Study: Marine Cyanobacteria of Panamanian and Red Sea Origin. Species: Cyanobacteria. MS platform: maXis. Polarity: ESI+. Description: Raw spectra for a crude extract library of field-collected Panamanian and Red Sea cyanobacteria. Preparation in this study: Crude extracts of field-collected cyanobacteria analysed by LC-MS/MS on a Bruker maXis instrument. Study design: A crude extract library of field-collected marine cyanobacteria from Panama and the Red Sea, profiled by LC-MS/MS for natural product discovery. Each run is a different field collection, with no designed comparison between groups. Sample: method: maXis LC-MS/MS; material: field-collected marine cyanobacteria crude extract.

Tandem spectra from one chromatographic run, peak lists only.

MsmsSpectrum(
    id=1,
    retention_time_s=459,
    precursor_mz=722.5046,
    ions={117.070: 31, 133.086: 24, 199.069: 28, 247.208: 31, 248.210: 18, 291.234: 20, 331.224: 24, 435.264: 28, 487.972: 30, 705.472: 30, 719.500: 22, 722.501: 100}
)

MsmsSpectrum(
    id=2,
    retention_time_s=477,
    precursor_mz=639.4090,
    ions={109.063: 7, 331.092: 7, 331.223: 100, 332.227: 41, 333.227: 7, 375.246: 5, 487.252: 8, 545.232: 7, 547.232: 5, 564.339: 7, 639.405: 37}
)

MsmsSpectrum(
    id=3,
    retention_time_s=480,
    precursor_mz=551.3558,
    ions={186.089: 5, 215.090: 8, 283.159: 7, 331.227: 6, 377.840: 9, 489.022: 9, 549.266: 6, 551.354: 100}
)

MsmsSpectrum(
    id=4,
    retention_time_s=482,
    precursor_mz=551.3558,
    ions={251.125: 8, 283.114: 7, 293.172: 12, 359.316: 8, 425.202: 6, 435.480: 13, 507.973: 8, 551.353: 100}
)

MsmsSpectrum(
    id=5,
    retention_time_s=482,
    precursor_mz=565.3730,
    ions={252.125: 6, 293.172: 100, 293.264: 5, 294.142: 5, 294.176: 24, 295.178: 10, 295.215: 4, 297.236: 4, 311.189: 4, 450.271: 6, 562.401: 7, 565.369: 31}
)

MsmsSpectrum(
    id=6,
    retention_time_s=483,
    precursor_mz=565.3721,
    ions={265.175: 5, 283.170: 6, 293.173: 100, 294.174: 19, 295.113: 5, 297.240: 7, 562.394: 7, 565.371: 18}
)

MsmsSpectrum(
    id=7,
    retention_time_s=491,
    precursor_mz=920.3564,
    ions={173.121: 27, 319.936: 25, 380.280: 26, 789.964: 100, 790.997: 18, 920.348: 57}
)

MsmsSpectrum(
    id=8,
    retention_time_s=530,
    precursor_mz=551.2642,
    ions={169.011: 9, 174.056: 9, 188.142: 8, 234.150: 6, 341.163: 5, 433.236: 6, 450.232: 8, 460.235: 7, 461.240: 14, 463.211: 12, 481.033: 9, 491.235: 8, 492.307: 8, 523.274: 9, 526.996: 9, 533.274: 6, 549.310: 20, 551.263: 100}
)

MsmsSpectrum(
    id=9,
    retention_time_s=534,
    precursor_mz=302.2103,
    ions={105.068: 10, 107.088: 6, 133.098: 6, 157.101: 9, 159.117: 7, 161.132: 10, 190.125: 7, 201.160: 8, 205.120: 8, 205.964: 6, 235.165: 7, 257.214: 6, 267.208: 6, 268.215: 6, 277.315: 6, 283.091: 7, 285.222: 9, 302.209: 100}
)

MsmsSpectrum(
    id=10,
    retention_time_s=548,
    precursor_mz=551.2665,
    ions={163.147: 6, 210.129: 6, 233.126: 6, 281.174: 5, 295.184: 5, 321.745: 6, 339.301: 5, 421.233: 7, 435.179: 8, 437.267: 6, 450.186: 6, 461.233: 6, 463.222: 7, 469.294: 6, 478.224: 7, 523.265: 8, 533.256: 37, 551.266: 100}
)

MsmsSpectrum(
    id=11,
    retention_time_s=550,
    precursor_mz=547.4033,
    ions={160.965: 23, 293.177: 81, 294.173: 17, 311.190: 100, 313.190: 16, 315.183: 25, 329.201: 48, 330.192: 19, 460.212: 26, 461.231: 37, 494.230: 15, 523.257: 28, 533.262: 65, 545.237: 25, 545.361: 35, 547.400: 18}
)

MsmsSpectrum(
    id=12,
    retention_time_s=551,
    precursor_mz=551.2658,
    ions={117.960: 4, 299.193: 5, 311.187: 5, 407.236: 4, 421.232: 5, 422.239: 5, 435.211: 4, 460.222: 5, 462.238: 5, 463.216: 5, 494.271: 4, 505.251: 4, 523.268: 6, 533.254: 16, 534.257: 8, 549.338: 5, 549.371: 4, 551.265: 100}
)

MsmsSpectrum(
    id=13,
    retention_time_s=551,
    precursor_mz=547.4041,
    ions={185.801: 13, 199.134: 15, 293.176: 69, 311.186: 100, 312.195: 21, 329.199: 41, 352.151: 13, 435.228: 21, 449.232: 17, 450.246: 14, 460.225: 19, 461.242: 20, 463.217: 38, 474.241: 15, 477.263: 21, 523.314: 18, 533.258: 39, 547.406: 29}
)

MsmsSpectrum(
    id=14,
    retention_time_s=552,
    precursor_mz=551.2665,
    ions={299.198: 5, 311.186: 6, 329.200: 5, 421.241: 5, 422.244: 4, 460.222: 7, 461.226: 6, 463.214: 9, 476.215: 5, 495.272: 5, 522.226: 6, 523.266: 9, 524.273: 7, 533.254: 29, 534.265: 9, 549.251: 6, 549.311: 8, 551.266: 100}
)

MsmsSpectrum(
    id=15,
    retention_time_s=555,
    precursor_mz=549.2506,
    ions={293.177: 11, 294.180: 9, 311.190: 34, 312.189: 9, 315.179: 7, 329.197: 10, 420.232: 10, 433.201: 15, 461.196: 7, 475.215: 10, 477.220: 8, 521.250: 33, 522.256: 12, 523.278: 10, 533.251: 9, 534.268: 11, 547.405: 17, 549.248: 100}
)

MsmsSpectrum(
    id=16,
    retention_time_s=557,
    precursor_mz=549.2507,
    ions={293.177: 26, 311.187: 32, 312.194: 16, 329.196: 42, 421.231: 10, 434.261: 10, 447.221: 13, 461.196: 9, 476.220: 15, 478.236: 9, 493.260: 19, 495.257: 9, 521.254: 49, 522.256: 18, 533.247: 13, 547.219: 10, 547.408: 11, 549.247: 100}
)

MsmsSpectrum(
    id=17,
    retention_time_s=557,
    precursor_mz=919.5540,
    ions={351.333: 23, 549.237: 38, 570.388: 35, 677.973: 29, 727.458: 32, 728.466: 17, 789.776: 26, 789.990: 42, 790.061: 21, 899.573: 19, 919.541: 100}
)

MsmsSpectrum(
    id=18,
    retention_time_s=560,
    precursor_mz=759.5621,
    ions={184.070: 5, 243.137: 5, 535.339: 5, 647.452: 3, 678.416: 5, 759.559: 100}
)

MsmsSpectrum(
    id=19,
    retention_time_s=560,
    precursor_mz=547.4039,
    ions={161.136: 11, 246.086: 12, 293.178: 53, 294.181: 21, 296.193: 11, 311.189: 100, 312.195: 26, 329.200: 57, 420.229: 19, 421.235: 13, 433.212: 16, 475.217: 12, 493.270: 16, 521.253: 56, 522.255: 16, 545.298: 18, 545.404: 38, 547.401: 20}
)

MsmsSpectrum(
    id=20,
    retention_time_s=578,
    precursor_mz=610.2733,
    ions={412.358: 20, 419.279: 20, 459.228: 24, 487.221: 19, 503.240: 34, 521.255: 20, 531.236: 40, 548.244: 19, 549.247: 20, 550.257: 43, 551.252: 25, 559.231: 38, 560.236: 17, 577.249: 24, 591.258: 26, 607.255: 18, 608.252: 43, 610.274: 100}
)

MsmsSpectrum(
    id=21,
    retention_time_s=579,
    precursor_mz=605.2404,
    ions={476.216: 26, 477.228: 27, 485.224: 45, 497.194: 24, 499.207: 52, 500.220: 38, 501.222: 34, 515.245: 38, 527.208: 26, 529.221: 23, 531.237: 31, 549.246: 30, 550.258: 29, 559.238: 37, 591.259: 38, 603.223: 49, 603.396: 34, 605.235: 100}
)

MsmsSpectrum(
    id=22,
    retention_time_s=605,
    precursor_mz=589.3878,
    ions={165.088: 27, 170.975: 32, 218.035: 22, 225.031: 21, 233.132: 24, 281.140: 24, 351.114: 58, 352.125: 38, 354.227: 22, 375.242: 34, 383.151: 22, 419.265: 22, 422.738: 22, 477.198: 66, 477.261: 77, 533.243: 25, 587.408: 36, 589.390: 100}
)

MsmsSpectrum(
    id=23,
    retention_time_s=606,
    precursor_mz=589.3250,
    ions={121.069: 4, 131.088: 4, 170.978: 10, 234.233: 4, 255.071: 5, 295.188: 5, 331.214: 5, 351.116: 8, 375.247: 5, 376.256: 5, 463.186: 6, 477.201: 19, 477.262: 10, 478.198: 5, 478.267: 6, 586.399: 6, 586.438: 6, 589.325: 100}
)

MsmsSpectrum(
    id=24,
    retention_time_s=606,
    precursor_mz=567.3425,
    ions={117.072: 7, 146.985: 4, 213.134: 5, 236.042: 5, 249.108: 7, 362.683: 5, 375.249: 66, 376.254: 23, 377.267: 9, 437.218: 4, 455.216: 57, 456.215: 12, 457.227: 11, 547.524: 5, 551.510: 4, 565.237: 6, 565.354: 7, 567.343: 100}
)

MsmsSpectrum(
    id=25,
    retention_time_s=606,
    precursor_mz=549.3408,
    ions={88.889: 5, 161.058: 5, 179.072: 7, 189.052: 5, 217.124: 5, 225.076: 12, 276.154: 5, 307.095: 5, 308.091: 8, 325.086: 5, 377.192: 13, 413.353: 6, 437.208: 7, 489.323: 8, 546.302: 7, 547.368: 7, 547.476: 5, 549.340: 100}
)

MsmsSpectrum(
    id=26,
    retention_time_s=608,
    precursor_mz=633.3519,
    ions={199.991: 8, 227.186: 12, 251.089: 10, 264.145: 12, 264.266: 9, 295.195: 10, 313.207: 15, 331.220: 11, 419.282: 16, 460.255: 11, 463.243: 10, 501.226: 9, 521.222: 12, 521.285: 11, 550.257: 9, 551.432: 12, 630.408: 9, 633.350: 100}
)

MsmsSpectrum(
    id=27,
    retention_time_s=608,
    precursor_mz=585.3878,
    ions={131.092: 23, 133.099: 20, 153.048: 21, 162.104: 20, 163.114: 22, 200.112: 24, 211.012: 23, 225.026: 24, 351.115: 21, 375.247: 69, 421.254: 77, 468.252: 24, 477.197: 100, 477.258: 19, 495.978: 23, 517.229: 23, 541.393: 23, 585.386: 59}
)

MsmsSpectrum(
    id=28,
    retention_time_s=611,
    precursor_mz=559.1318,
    ions={105.071: 8, 163.112: 8, 169.058: 8, 228.039: 7, 301.211: 100, 302.213: 30, 303.219: 5, 557.237: 10, 559.131: 34}
)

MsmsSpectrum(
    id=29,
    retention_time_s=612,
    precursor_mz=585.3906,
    ions={105.073: 23, 170.974: 32, 175.158: 23, 227.138: 24, 250.265: 23, 281.131: 25, 325.116: 27, 375.250: 34, 417.130: 23, 421.259: 27, 457.274: 24, 458.325: 26, 477.202: 37, 477.261: 34, 582.277: 25, 583.305: 27, 583.385: 26, 585.388: 100}
)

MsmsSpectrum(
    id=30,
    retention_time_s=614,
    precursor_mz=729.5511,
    ions={184.072: 9, 197.999: 6, 430.289: 7, 435.244: 6, 500.426: 6, 516.335: 4, 557.289: 4, 697.476: 6, 729.545: 100}
)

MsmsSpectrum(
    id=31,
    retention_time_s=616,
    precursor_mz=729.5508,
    ions={195.054: 3, 310.315: 4, 391.202: 4, 413.268: 3, 697.506: 3, 726.411: 4, 729.548: 100}
)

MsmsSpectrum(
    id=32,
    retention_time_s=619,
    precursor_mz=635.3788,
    ions={187.077: 8, 205.084: 10, 251.094: 14, 269.095: 10, 351.100: 16, 463.229: 18, 464.250: 13, 465.218: 10, 480.247: 13, 521.255: 15, 565.240: 20, 576.349: 10, 591.263: 13, 632.411: 34, 632.475: 9, 633.349: 35, 633.408: 45, 635.375: 100}
)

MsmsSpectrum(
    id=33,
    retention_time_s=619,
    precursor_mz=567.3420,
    ions={149.129: 18, 177.163: 17, 209.190: 11, 227.200: 10, 247.242: 37, 265.253: 100, 266.254: 27, 283.264: 63, 284.263: 21, 375.251: 35, 376.254: 10, 455.216: 52, 529.500: 37, 547.507: 25, 565.243: 10, 565.282: 36, 565.407: 15, 567.343: 40}
)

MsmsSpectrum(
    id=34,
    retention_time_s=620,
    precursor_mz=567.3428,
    ions={109.098: 10, 125.096: 9, 153.127: 9, 163.146: 12, 177.157: 13, 185.150: 9, 191.174: 11, 199.166: 23, 247.242: 23, 265.252: 100, 266.253: 20, 283.262: 53, 284.267: 22, 375.249: 17, 376.258: 9, 529.498: 13, 547.508: 13, 567.341: 35}
)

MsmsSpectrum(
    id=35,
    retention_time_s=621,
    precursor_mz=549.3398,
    ions={276.157: 9, 377.192: 16, 422.239: 7, 447.191: 8, 448.222: 11, 476.227: 11, 477.222: 14, 477.271: 12, 490.323: 10, 503.244: 13, 505.266: 16, 528.980: 7, 531.249: 9, 546.309: 8, 547.234: 26, 547.372: 10, 547.447: 8, 549.339: 100}
)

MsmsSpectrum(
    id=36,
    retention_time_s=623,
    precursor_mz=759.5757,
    ions={184.072: 7, 231.086: 5, 322.277: 7, 405.310: 7, 423.197: 5, 432.353: 4, 535.327: 8, 536.279: 5, 647.449: 21, 648.457: 14, 756.567: 7, 759.574: 100}
)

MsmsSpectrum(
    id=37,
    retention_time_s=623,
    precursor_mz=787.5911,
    ions={172.037: 5, 184.076: 3, 189.082: 5, 297.100: 5, 330.209: 5, 368.188: 3, 397.322: 8, 624.295: 4, 691.438: 3, 729.385: 5, 785.600: 3, 787.590: 100}
)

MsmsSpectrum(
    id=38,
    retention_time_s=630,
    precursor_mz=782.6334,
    ions={137.094: 100, 143.079: 70, 143.145: 66, 156.057: 71, 184.076: 83, 309.227: 71, 339.279: 48, 479.386: 48, 573.440: 65, 574.444: 55, 733.560: 49, 779.508: 67, 780.577: 89}
)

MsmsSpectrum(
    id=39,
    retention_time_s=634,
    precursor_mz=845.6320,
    ions={386.198: 7, 537.389: 10, 808.003: 8, 842.477: 5, 843.764: 5, 845.632: 100}
)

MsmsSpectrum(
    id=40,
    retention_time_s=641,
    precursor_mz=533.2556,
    ions={124.081: 5, 185.078: 6, 211.062: 5, 276.130: 4, 407.230: 6, 446.254: 7, 460.226: 4, 461.229: 6, 461.267: 11, 489.256: 6, 490.235: 6, 505.255: 19, 506.233: 5, 506.263: 8, 507.274: 6, 530.485: 6, 531.472: 5, 533.256: 100}
)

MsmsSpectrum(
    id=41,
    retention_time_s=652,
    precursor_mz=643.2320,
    ions={503.245: 9, 519.198: 17, 521.187: 14, 523.188: 18, 533.189: 10, 549.205: 22, 551.197: 10, 565.202: 21, 566.199: 14, 583.202: 9, 584.215: 11, 585.218: 10, 593.195: 20, 595.191: 13, 625.223: 20, 626.216: 12, 628.209: 10, 643.232: 100}
)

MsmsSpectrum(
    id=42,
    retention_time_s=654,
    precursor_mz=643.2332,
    ions={475.239: 12, 519.196: 15, 520.164: 10, 520.197: 16, 539.203: 12, 555.218: 12, 565.195: 12, 575.165: 11, 576.183: 10, 585.210: 12, 593.194: 17, 594.203: 14, 595.201: 15, 612.222: 10, 625.219: 36, 626.222: 11, 627.218: 12, 643.230: 100}
)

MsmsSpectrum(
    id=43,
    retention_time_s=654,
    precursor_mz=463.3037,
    ions={264.268: 4, 351.187: 5, 421.153: 6, 445.380: 7, 463.303: 100}
)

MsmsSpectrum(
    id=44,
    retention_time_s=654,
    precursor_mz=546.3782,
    ions={145.080: 31, 163.075: 44, 179.069: 43, 185.082: 46, 207.067: 59, 225.072: 82, 245.095: 40, 297.200: 47, 307.096: 58, 355.205: 34, 377.191: 43, 467.344: 34, 489.310: 40, 490.294: 32, 543.385: 34, 544.385: 42, 544.425: 48, 546.372: 100}
)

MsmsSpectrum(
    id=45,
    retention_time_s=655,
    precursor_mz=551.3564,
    ions={133.070: 5, 139.074: 12, 161.058: 7, 167.072: 21, 179.071: 17, 185.081: 18, 186.095: 8, 207.060: 19, 208.076: 5, 225.079: 10, 377.192: 14, 439.224: 12, 466.944: 5, 479.238: 8, 491.333: 7, 548.241: 5, 549.340: 58, 551.355: 100}
)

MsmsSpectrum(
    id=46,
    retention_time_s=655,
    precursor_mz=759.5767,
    ions={113.133: 5, 184.079: 10, 206.129: 6, 209.158: 6, 517.336: 3, 535.320: 6, 647.451: 20, 648.447: 9, 649.461: 7, 722.433: 3, 756.513: 6, 757.466: 4, 759.571: 100}
)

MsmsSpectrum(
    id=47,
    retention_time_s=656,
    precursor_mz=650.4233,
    ions={421.237: 61, 422.242: 100, 451.215: 50, 466.235: 42, 467.242: 51, 503.243: 97, 521.290: 42, 522.301: 75, 549.287: 72, 550.292: 77, 551.269: 40, 552.277: 57, 566.289: 96, 567.288: 62, 607.295: 42, 609.309: 40, 635.292: 100, 650.424: 70}
)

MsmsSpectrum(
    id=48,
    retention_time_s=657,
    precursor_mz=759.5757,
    ions={146.114: 4, 184.073: 6, 236.138: 3, 251.131: 3, 253.064: 5, 297.150: 3, 385.222: 3, 423.199: 5, 454.721: 3, 474.389: 3, 535.323: 9, 536.317: 3, 569.329: 4, 647.448: 16, 648.447: 6, 757.517: 3, 758.009: 3, 759.574: 100}
)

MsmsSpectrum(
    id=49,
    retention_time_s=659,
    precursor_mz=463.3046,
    ions={165.057: 4, 271.192: 3, 325.172: 4, 353.190: 4, 391.201: 4, 461.347: 3, 463.303: 100}
)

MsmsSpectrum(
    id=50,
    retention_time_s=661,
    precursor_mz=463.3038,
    ions={159.065: 6, 351.183: 5, 452.354: 6, 461.325: 4, 461.362: 4, 463.301: 100}
)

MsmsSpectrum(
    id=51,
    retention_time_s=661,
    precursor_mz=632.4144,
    ions={459.218: 11, 473.238: 12, 485.233: 9, 499.207: 9, 503.244: 6, 513.225: 9, 515.252: 14, 521.256: 6, 531.253: 7, 531.297: 6, 545.253: 9, 549.283: 11, 559.268: 100, 573.242: 9, 576.273: 8, 587.264: 32, 619.291: 37, 632.414: 9}
)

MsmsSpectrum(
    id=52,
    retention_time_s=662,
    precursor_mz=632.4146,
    ions={422.246: 13, 459.215: 17, 473.233: 14, 476.223: 8, 485.237: 12, 486.198: 13, 486.227: 9, 503.240: 10, 531.281: 10, 545.253: 8, 549.241: 8, 549.282: 8, 559.270: 100, 587.265: 38, 619.290: 47, 630.396: 8, 630.431: 15, 632.415: 35}
)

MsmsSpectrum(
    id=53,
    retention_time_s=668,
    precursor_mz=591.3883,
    ions={367.133: 13, 461.237: 6, 478.271: 4, 479.262: 16, 480.261: 4, 502.369: 4, 572.464: 4, 589.414: 6, 591.385: 100}
)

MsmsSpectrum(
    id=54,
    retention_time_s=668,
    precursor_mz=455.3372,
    ions={139.037: 8, 153.055: 100, 154.059: 5, 171.064: 25, 283.188: 27, 284.197: 4, 395.314: 4, 455.339: 4}
)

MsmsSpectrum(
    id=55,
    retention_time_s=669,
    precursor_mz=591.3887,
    ions={119.086: 3, 146.121: 3, 217.169: 4, 261.069: 2, 282.143: 2, 312.302: 3, 367.140: 7, 384.227: 3, 426.426: 3, 479.260: 11, 480.273: 7, 481.254: 2, 588.486: 3, 589.280: 2, 589.391: 4, 589.537: 3, 589.811: 3, 591.387: 100}
)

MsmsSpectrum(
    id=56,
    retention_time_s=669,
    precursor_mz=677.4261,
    ions={149.064: 5, 179.043: 6, 215.073: 7, 231.147: 5, 261.155: 5, 279.092: 10, 393.152: 12, 505.276: 25, 506.283: 8, 507.279: 6, 565.295: 7, 566.308: 7, 617.404: 8, 618.406: 7, 632.436: 7, 674.455: 13, 675.468: 14, 677.425: 100}
)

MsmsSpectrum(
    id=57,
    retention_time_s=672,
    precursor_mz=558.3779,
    ions={179.067: 9, 181.123: 10, 197.080: 12, 199.092: 7, 208.131: 8, 236.130: 14, 237.130: 8, 276.118: 20, 326.058: 8, 334.131: 14, 388.244: 7, 446.252: 19, 447.250: 19, 448.262: 18, 449.268: 10, 500.375: 7, 502.310: 7, 558.379: 100}
)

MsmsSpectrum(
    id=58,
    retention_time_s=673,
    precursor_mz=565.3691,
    ions={135.076: 7, 149.057: 7, 159.118: 6, 179.073: 16, 181.054: 9, 189.123: 7, 197.079: 28, 223.092: 7, 253.069: 15, 262.247: 6, 280.150: 7, 309.132: 7, 309.283: 7, 327.147: 9, 562.401: 12, 563.356: 100, 563.483: 9, 565.362: 24}
)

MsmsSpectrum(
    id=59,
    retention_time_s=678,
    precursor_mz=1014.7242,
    ions={236.120: 5, 254.135: 3, 390.241: 4, 448.273: 3, 477.317: 20, 478.320: 5, 500.378: 4, 558.190: 4, 558.373: 13, 559.378: 4, 560.391: 100, 560.516: 4, 561.395: 40, 562.395: 9, 563.357: 17, 563.406: 4, 564.345: 4, 713.333: 5}
)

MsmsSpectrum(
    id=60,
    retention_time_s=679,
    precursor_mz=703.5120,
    ions={134.047: 12, 234.220: 16, 236.235: 15, 252.231: 30, 253.234: 13, 254.254: 12, 270.244: 19, 280.227: 45, 288.251: 14, 298.238: 44, 314.269: 15, 316.248: 36, 552.459: 12, 570.471: 100, 571.472: 27, 572.482: 21, 701.204: 12, 703.507: 60}
)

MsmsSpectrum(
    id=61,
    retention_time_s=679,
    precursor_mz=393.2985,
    ions={105.068: 6, 149.022: 100, 149.064: 6, 150.025: 13, 153.056: 4, 167.034: 28, 168.034: 4, 279.160: 7, 391.191: 10, 391.279: 27, 393.297: 88}
)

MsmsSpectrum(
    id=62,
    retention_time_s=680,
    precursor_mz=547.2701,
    ions={329.320: 5, 351.804: 5, 448.264: 5, 460.262: 6, 461.205: 5, 462.193: 6, 473.195: 11, 475.217: 9, 476.215: 12, 487.245: 8, 489.234: 6, 491.251: 7, 504.249: 12, 516.249: 5, 517.259: 5, 519.278: 9, 532.255: 7, 547.270: 100}
)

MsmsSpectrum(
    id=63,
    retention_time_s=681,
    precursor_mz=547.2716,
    ions={447.174: 5, 459.211: 8, 461.196: 6, 473.204: 15, 475.211: 8, 476.222: 12, 487.249: 7, 488.254: 14, 491.247: 7, 504.245: 11, 505.250: 6, 515.248: 7, 516.253: 10, 517.257: 9, 519.268: 7, 532.248: 7, 533.256: 8, 547.269: 100}
)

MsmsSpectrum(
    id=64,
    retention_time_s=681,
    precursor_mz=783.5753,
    ions={184.076: 8, 301.141: 8, 391.281: 13, 392.287: 6, 393.296: 100, 394.300: 19, 395.306: 5, 413.266: 63, 414.269: 19, 415.275: 4}
)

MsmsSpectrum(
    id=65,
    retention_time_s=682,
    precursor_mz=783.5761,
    ions={184.072: 8, 281.170: 4, 301.143: 8, 391.283: 21, 392.283: 8, 393.297: 100, 394.301: 16, 395.303: 4, 413.265: 72, 414.269: 28, 415.271: 4}
)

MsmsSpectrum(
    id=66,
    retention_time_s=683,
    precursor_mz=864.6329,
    ions={153.058: 4, 238.093: 4, 362.229: 5, 413.262: 11, 414.273: 6, 417.247: 4, 472.336: 6, 473.340: 5, 474.357: 100, 475.357: 31, 476.360: 8, 477.319: 39, 477.411: 4, 478.321: 19, 479.329: 7, 495.304: 7, 862.545: 3, 862.619: 5}
)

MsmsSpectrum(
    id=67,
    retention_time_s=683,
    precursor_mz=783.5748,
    ions={184.073: 4, 301.141: 9, 302.143: 4, 391.282: 53, 392.284: 17, 393.298: 67, 394.298: 17, 395.303: 3, 413.266: 100, 414.271: 35, 415.272: 5}
)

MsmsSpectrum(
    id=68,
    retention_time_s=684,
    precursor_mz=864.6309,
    ions={163.051: 3, 184.080: 4, 361.187: 4, 362.231: 3, 365.192: 5, 413.266: 10, 414.272: 4, 417.309: 4, 471.233: 4, 472.341: 10, 473.338: 6, 474.356: 100, 475.359: 22, 476.361: 10, 477.316: 47, 478.318: 9, 495.294: 4, 496.324: 6}
)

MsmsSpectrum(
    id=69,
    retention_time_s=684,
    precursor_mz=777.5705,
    ions={184.073: 6, 279.159: 5, 301.140: 11, 391.281: 93, 392.284: 13, 393.297: 9, 413.266: 100, 414.268: 21, 777.569: 13}
)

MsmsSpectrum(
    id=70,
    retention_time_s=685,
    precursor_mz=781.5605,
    ions={301.141: 10, 391.282: 73, 392.286: 17, 393.295: 10, 413.267: 100, 414.269: 24, 415.272: 4}
)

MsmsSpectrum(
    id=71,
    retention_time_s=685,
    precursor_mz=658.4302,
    ions={124.139: 6, 218.146: 7, 219.135: 7, 228.138: 9, 246.148: 16, 247.128: 6, 247.152: 7, 269.146: 6, 274.143: 12, 292.157: 11, 293.154: 7, 310.168: 8, 374.159: 7, 486.280: 20, 487.287: 10, 547.304: 7, 599.417: 11, 658.427: 100}
)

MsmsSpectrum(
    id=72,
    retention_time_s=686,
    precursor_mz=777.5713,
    ions={279.155: 4, 301.143: 16, 391.282: 84, 392.284: 12, 413.266: 100, 414.269: 19, 777.569: 9}
)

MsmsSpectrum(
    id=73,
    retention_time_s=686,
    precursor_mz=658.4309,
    ions={201.127: 5, 228.137: 8, 229.123: 4, 246.145: 15, 247.136: 6, 256.131: 8, 257.136: 6, 274.141: 15, 292.155: 11, 310.167: 9, 314.133: 5, 426.261: 6, 486.285: 11, 488.291: 5, 538.386: 4, 546.302: 5, 598.410: 9, 658.428: 100}
)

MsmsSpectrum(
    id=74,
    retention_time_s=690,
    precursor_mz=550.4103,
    ions={122.059: 13, 147.116: 16, 174.131: 14, 175.111: 35, 176.116: 13, 193.123: 15, 202.121: 30, 220.134: 20, 221.135: 12, 230.114: 18, 248.128: 58, 249.132: 37, 266.140: 100, 267.144: 26, 378.266: 31, 379.263: 15, 548.388: 16, 550.417: 12}
)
